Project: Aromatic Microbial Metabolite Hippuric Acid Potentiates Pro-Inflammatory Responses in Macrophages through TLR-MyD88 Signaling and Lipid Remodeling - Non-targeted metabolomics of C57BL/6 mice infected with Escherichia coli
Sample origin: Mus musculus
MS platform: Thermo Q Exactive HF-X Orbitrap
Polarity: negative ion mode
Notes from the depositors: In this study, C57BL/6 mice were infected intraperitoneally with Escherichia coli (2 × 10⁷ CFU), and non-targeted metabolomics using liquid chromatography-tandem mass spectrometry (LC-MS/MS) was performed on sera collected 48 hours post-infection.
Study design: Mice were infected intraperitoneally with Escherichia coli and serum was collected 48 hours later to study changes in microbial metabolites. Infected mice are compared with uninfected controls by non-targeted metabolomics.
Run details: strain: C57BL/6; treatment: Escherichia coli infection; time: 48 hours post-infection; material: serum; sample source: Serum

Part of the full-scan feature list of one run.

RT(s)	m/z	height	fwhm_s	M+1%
491	175.0249	2.6e6	7	-
491	165.0406	2.3e6	8	5
491	121.0295	1.6e6	45	-
491	76.9701	1.1e6	6	-
491	173.9575	2.4e5	18	-
492	138.0197	2.6e6	26	-
492	308.0990	2.2e6	10	10
494	165.0406	2.8e6	7	-
495	96.9698	3.6e6	9	-
495	179.0562	1.6e6	11	-
495	123.9020	1.3e6	41	-
495	125.9002	4.8e5	42	-
496	194.9060	8.8e5	11	-
496	143.9156	2.3e5	6	-
497	100.9856	3.0e5	41	-
499	87.0088	3.4e6	16	-
499	232.0828	6.6e5	9	9
499	159.0663	4.0e5	19	-
499	83.0139	2.1e5	48	-
500	113.0244	3.8e6	6	-
500	143.1077	1.7e6	8	-
500	111.0088	8.9e5	44	9
501	360.0113	1.1e6	20	-
501	85.0295	1.0e6	28	-
501	438.9849	8.0e5	11	16
501	105.9359	5.3e5	25	-
501	383.1146	4.1e5	10	-
501	437.0236	2.1e5	20	-
501	267.0724	2.0e5	8	-
501	437.9884	2.0e5	10	-
502	71.0139	3.4e6	7	-
503	96.9698	3.6e6	9	-
503	226.9966	3.3e6	8	-
503	124.0073	3.3e6	3	-
503	119.0349	1.4e6	8	-
503	132.8678	1.0e6	14	-
503	118.0509	1.0e6	3	-
503	503.2115	7.4e5	10	19
503	134.8648	5.8e5	7	-
503	134.8662	2.5e5	15	-
503	136.8632	2.2e5	4	-
503	275.0541	2.1e5	10	-
504	161.0456	2.9e6	8	-
504	143.5564	9.4e5	8	-
504	379.0693	6.1e5	16	15
504	231.0988	6.0e5	8	-
504	362.0070	4.3e5	11	37
504	416.1791	3.8e5	9	-
504	153.0169	3.7e5	14	-
504	270.1097	3.6e5	8	-
504	245.0127	3.6e5	11	-
504	390.1444	3.3e5	21	-
504	427.1266	3.2e5	11	-
504	541.0715	2.8e5	10	-
504	289.1176	2.4e5	7	-
504	188.0929	2.4e5	19	-
504	521.1906	2.4e5	8	-
505	219.1755	3.4e6	44	-
505	283.0301	3.1e6	12	5
505	310.1024	2.7e6	8	13
505	174.9568	1.8e6	43	-
505	445.0831	1.1e6	9	16
505	463.0937	1.1e6	10	14
505	282.0337	7.4e5	12	-
505	141.0169	5.6e5	21	-
505	397.0797	3.8e5	16	-
505	125.8991	3.3e5	42	-
505	172.9010	2.8e5	15	-
505	72.0310	2.6e5	9	-
505	118.9806	2.5e5	21	-
505	367.0522	2.4e5	14	-
505	234.9237	2.3e5	27	-
505	344.0399	2.1e5	8	-
505	221.0102	2.1e5	7	-
506	359.1200	4.0e6	12	13
506	547.1695	3.4e6	10	20
506	363.0746	2.7e6	11	-
506	425.1114	1.5e6	13	-
506	546.1733	8.6e5	10	-
506	79.9573	8.3e5	4	-
506	115.0036	6.8e5	12	-
506	424.1150	4.0e5	15	-
506	521.0994	3.7e5	13	-
506	83.0139	3.3e5	12	-
506	371.0833	3.0e5	18	-
506	444.0868	2.8e5	9	-
506	462.0974	2.8e5	10	-
506	229.0831	2.5e5	10	-
506	401.0760	2.3e5	9	-
508	91.0221	2.1e6	26	2
508	362.0781	6.4e5	10	-
508	595.7722	3.9e5	10	59
508	417.1886	2.4e5	15	-
508	435.1169	2.3e5	6	-
508	253.0023	2.0e5	11	-
509	101.0244	3.8e6	11	-
509	157.1234	1.9e6	35	-
509	413.1351	1.3e6	7	13
509	111.0087	6.4e5	8	-
509	205.0354	6.2e5	12	-
509	265.1481	3.2e5	45	-
509	265.0477	2.8e5	7	-
509	605.1752	2.4e5	16	-
510	161.0456	3.6e6	8	-
510	143.1078	1.8e6	50	-
510	335.0955	1.3e6	9	-
510	239.1151	8.4e5	9	-
510	382.0484	6.7e5	11	-
510	303.1250	6.6e5	10	-
510	306.1003	5.4e5	10	-
510	206.0105	4.9e5	7	-
510	364.0777	3.5e5	10	-
510	281.0273	2.8e5	9	-
510	426.1148	2.6e5	17	-
510	286.9781	2.6e5	8	-
510	218.0106	2.5e5	7	-
510	127.8973	2.3e5	38	-
511	271.0042	4.1e6	8	4
511	126.0114	2.0e6	6	-
511	486.0226	2.5e5	8	-
512	123.0616	1.5e6	11	-
512	123.9956	7.2e5	7	-
512	300.0396	5.8e5	8	-
512	521.0339	3.8e5	6	-
512	124.0308	2.6e5	18	-
512	429.9565	2.1e5	16	-
513	101.0244	3.8e6	4	-
513	124.0195	6.1e5	4	-
513	123.9861	2.7e5	17	-
513	74.0247	2.5e5	11	-
514	138.0196	2.8e6	27	-
514	112.0166	3.3e5	18	-
515	501.0478	3.9e5	11	-
515	124.0235	3.3e5	10	-
515	165.0193	3.2e5	172	-
515	123.9901	3.2e5	10	-
515	250.0215	2.4e5	10	-
517	123.9815	5.6e5	7	-
517	226.0487	3.8e5	11	-
517	80.9652	3.5e5	13	-
517	189.0881	2.4e5	10	-
517	751.0779	2.1e5	12	-
518	125.0066	3.9e6	16	-
518	111.9472	1.9e6	16	-
518	624.0673	9.2e5	12	-
518	81.9532	5.2e5	17	-
519	143.0349	2.4e6	22	-
519	499.0521	2.1e6	12	10
519	381.1105	2.0e6	9	13
519	197.0220	1.1e6	10	-
519	874.0977	7.1e5	10	-
519	188.0565	7.1e5	10	-
519	124.4103	5.7e5	13	-
519	626.0627	2.8e5	10	-
519	139.0230	2.5e5	123	-
520	171.0064	2.3e6	10	4
520	318.0960	2.1e6	10	10
520	119.0350	2.1e6	17	6
520	256.0957	1.5e6	10	-
520	242.0800	7.9e5	9	-
520	749.0827	7.1e5	12	-
520	123.6063	5.7e5	15	-
520	106.9808	5.1e5	13	-
520	189.0769	4.2e5	15	-
520	188.0678	2.1e5	10	-
520	76.0186	2.0e5	19	-
521	88.0404	2.2e6	3	12
521	306.0668	8.8e5	20	-
521	436.1590	2.6e5	6	-
522	161.0455	4.0e6	10	-
522	125.0044	1.7e6	15	-
522	305.0743	1.7e6	20	-
522	117.0193	1.3e6	28	-
523	492.1206	7.9e5	12	-
523	630.1216	2.8e5	6	-
523	491.1242	2.4e5	11	-
524	202.0721	2.8e6	4	-
524	125.0176	2.5e6	6	5
524	125.0242	3.5e5	36	-
524	505.1071	2.1e5	4	-
525	85.0295	1.6e6	30	-
525	131.0349	1.2e6	35	-
525	130.0509	1.1e6	9	-
525	72.9931	9.3e5	29	-
525	149.0455	5.8e5	29	-
525	353.0960	4.7e5	8	-
525	112.0166	3.6e5	10	-
525	511.1612	2.9e5	6	-
525	135.0451	2.2e5	87	-
527	359.1198	4.1e6	12	-
527	383.1005	1.8e6	11	10
527	277.0589	1.3e6	8	-
527	95.0138	9.3e5	15	-
527	228.0813	6.8e5	10	-
527	555.1548	4.7e5	12	-
527	261.0382	4.4e5	18	-
527	307.1149	3.4e5	8	-
527	98.0070	3.3e5	9	-
527	386.1467	3.2e5	7	-
527	387.1654	2.1e5	7	-
